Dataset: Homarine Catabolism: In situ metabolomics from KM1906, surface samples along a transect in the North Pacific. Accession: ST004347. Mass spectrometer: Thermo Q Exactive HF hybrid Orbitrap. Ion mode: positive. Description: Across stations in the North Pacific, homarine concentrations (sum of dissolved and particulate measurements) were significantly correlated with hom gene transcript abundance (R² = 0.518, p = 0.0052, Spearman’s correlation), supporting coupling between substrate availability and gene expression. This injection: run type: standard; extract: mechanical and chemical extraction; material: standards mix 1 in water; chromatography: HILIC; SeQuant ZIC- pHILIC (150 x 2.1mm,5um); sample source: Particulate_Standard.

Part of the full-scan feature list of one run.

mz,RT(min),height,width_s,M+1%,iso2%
185.077,8.37,2.7e4,24,-,-
139.075,8.37,2.7e4,8,-,-
186.091,8.37,2.7e4,18,-,-
154.086,8.37,2.5e4,5,-,-
252.108,8.39,1.1e5,23,-,-
60.058,8.39,7.1e4,40,-,-
380.107,8.39,4.1e4,23,-,-
234.097,8.39,3.5e4,27,-,-
200.201,8.39,2.8e4,5,-,-
165.071,8.40,1.0e5,15,-,-
226.107,8.40,4.7e4,24,-,-
340.348,8.40,3.7e4,40,-,-
89.108,8.40,3.4e4,89,-,-
185.173,8.40,3.0e4,8,-,-
167.107,8.40,3.0e4,13,-,-
148.039,8.40,2.5e4,18,-,-
125.096,8.40,2.4e4,13,-,-
67.042,8.42,4.2e4,13,-,-
208.170,8.42,3.0e4,35,-,-
176.092,8.42,2.7e4,13,-,-
93.070,8.42,2.5e4,15,-,-
107.049,8.43,3.7e4,21,-,-
137.059,8.43,3.2e4,5,-,-
498.173,8.43,2.9e4,10,-,-
140.021,8.43,2.9e4,17,-,-
245.194,8.43,2.7e4,19,-,-
339.092,8.43,2.7e4,14,-,-
187.126,8.43,2.5e4,17,-,-
104.037,8.43,2.4e4,9,-,-
139.050,8.45,6.0e4,58,-,-
152.057,8.45,4.0e4,18,-,-
95.019,8.45,3.4e4,50,-,-
108.081,8.45,3.1e4,36,-,-
199.054,8.45,2.9e4,16,-,-
87.064,8.46,3.4e4,30,-,-
304.114,8.46,3.0e4,15,-,-
260.150,8.46,2.4e4,13,-,-
359.127,8.48,5.3e4,22,-,-
137.060,8.48,4.2e4,18,-,-
223.108,8.48,3.4e4,20,-,-
